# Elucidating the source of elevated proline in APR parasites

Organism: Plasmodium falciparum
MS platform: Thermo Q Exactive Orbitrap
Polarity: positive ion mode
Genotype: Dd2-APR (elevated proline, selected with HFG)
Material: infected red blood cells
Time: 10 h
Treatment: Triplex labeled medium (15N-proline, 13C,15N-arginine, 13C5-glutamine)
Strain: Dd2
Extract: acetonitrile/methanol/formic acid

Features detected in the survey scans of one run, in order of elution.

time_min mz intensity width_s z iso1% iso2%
5.76 287.889 6.3e5 1 - - -
5.76 328.916 6.2e5 1 - - -
5.76 305.900 5.3e5 1 - - -
5.76 131.930 4.7e5 1 - - -
5.76 180.990 4.5e5 1 - - -
5.76 111.020 4.2e5 3 - - -
5.76 97.969 3.7e5 1 - - -
5.76 110.522 3.1e5 1 - - -
5.76 318.887 2.9e5 1 - - -
5.76 186.981 2.9e5 2 - - -
5.76 109.023 2.5e5 1 - - -
5.76 181.989 2.5e5 1 - - -
5.76 104.107 2.5e5 9 - - -
5.76 139.963 2.2e5 1 - - -
5.76 205.018 2.0e5 2 - - -
5.76 264.873 1.9e5 1 - - -
5.76 131.974 1.9e5 1 - - -
5.76 112.018 1.8e5 2 - - -
5.77 634.409 2.3e5 4 - - -
5.78 316.285 2.5e5 7 1 22 -
5.78 245.096 4.8e5 5 - - -
5.78 282.049 1.9e5 5 - - -
5.79 172.957 1.5e6 1 - - -
5.79 131.930 5.3e5 1 - - -
5.79 174.954 4.5e5 1 - - -
5.79 402.395 3.5e5 5 1 31 -
5.79 213.960 3.4e5 1 - - -
5.79 89.507 3.1e5 1 - - -
5.79 213.983 2.7e5 2 - - -
5.79 144.938 2.6e5 1 - - -
5.79 205.928 2.3e5 1 - - -
5.79 231.971 2.2e5 2 - - -
5.79 254.987 1.9e5 1 - - -
5.80 509.161 1.2e6 5 1 18 5
5.81 186.222 8.8e5 7 - - -
5.81 608.393 3.0e5 5 1 46 -
5.81 284.332 1.2e6 5 1 19 -
5.82 232.174 3.0e5 7 - - -
5.82 281.100 2.0e5 9 - - -
5.83 231.252 4.7e5 5 - - -
5.84 774.601 1.8e5 3 - - -
5.84 772.586 1.8e5 4 1 44 -
5.84 413.142 4.0e5 9 1 22 -
5.84 230.140 2.4e5 20 - - -
5.84 110.020 1.0e6 2 - - -
5.85 203.931 4.0e5 2 - - -
5.85 205.928 2.9e5 2 - - -
5.85 244.958 2.1e5 2 - - -
5.86 111.020 5.1e5 2 - - -
5.86 77.038 4.6e5 2 - - -
5.86 213.960 3.3e5 2 - - -
5.86 188.152 2.6e5 5 - - -
5.86 231.971 2.3e5 2 - - -
5.86 97.514 2.2e5 2 - - -
5.86 185.965 2.2e5 2 - - -
5.86 140.962 2.1e5 2 - - -
5.86 139.988 1.1e6 2 - - -
5.86 131.930 6.8e5 2 - - -
5.86 97.969 5.7e5 2 - - -
5.86 110.522 4.5e5 1 - - -
5.86 149.024 4.5e5 108 - - -
5.86 186.981 3.8e5 2 - - -
5.86 109.023 3.4e5 2 - - -
5.86 181.989 3.1e5 2 - - -
5.86 99.014 2.6e5 2 - - -
5.86 372.348 2.5e5 5 1 29 -
5.86 254.986 2.0e5 2 - - -
5.86 224.012 1.8e5 2 - - -
5.86 359.819 1.8e5 2 - - -
5.87 328.916 9.3e5 2 1 13 19
5.87 287.889 7.9e5 2 1 8 16
5.87 305.900 7.0e5 2 1 12 18
5.87 318.887 6.7e5 2 - - -
5.87 180.990 6.1e5 2 - - -
5.87 121.966 5.7e5 2 - - -
5.87 295.871 3.7e5 2 - - -
5.87 213.983 3.4e5 2 - - -
5.87 139.964 3.0e5 2 - - -
5.87 131.975 3.0e5 2 - - -
5.87 205.018 2.9e5 2 - - -
5.87 123.965 2.9e5 2 - - -
5.87 308.858 2.8e5 1 - - -
5.87 264.873 2.6e5 2 - - -
5.87 112.018 2.5e5 2 - - -
5.87 320.884 2.5e5 1 - - -
5.87 558.320 2.5e5 4 1 26 -
5.87 133.927 2.4e5 2 - - -
5.87 149.941 2.4e5 2 - - -
5.87 163.991 1.9e5 2 - - -
5.87 277.860 1.8e5 1 - - -
5.87 103.956 5.4e5 2 - - -
5.87 89.507 5.4e5 1 - - -
5.87 747.574 5.0e5 3 1 26 -
5.87 768.553 3.9e5 4 1 41 -
5.87 105.954 1.9e5 3 - - -
5.88 218.158 4.8e5 7 - - -
5.88 746.571 1.1e6 5 - - -
5.88 744.555 3.6e5 5 - - -
5.89 77.038 4.8e5 31 1 8 -
5.90 83.060 6.6e5 40 - - -
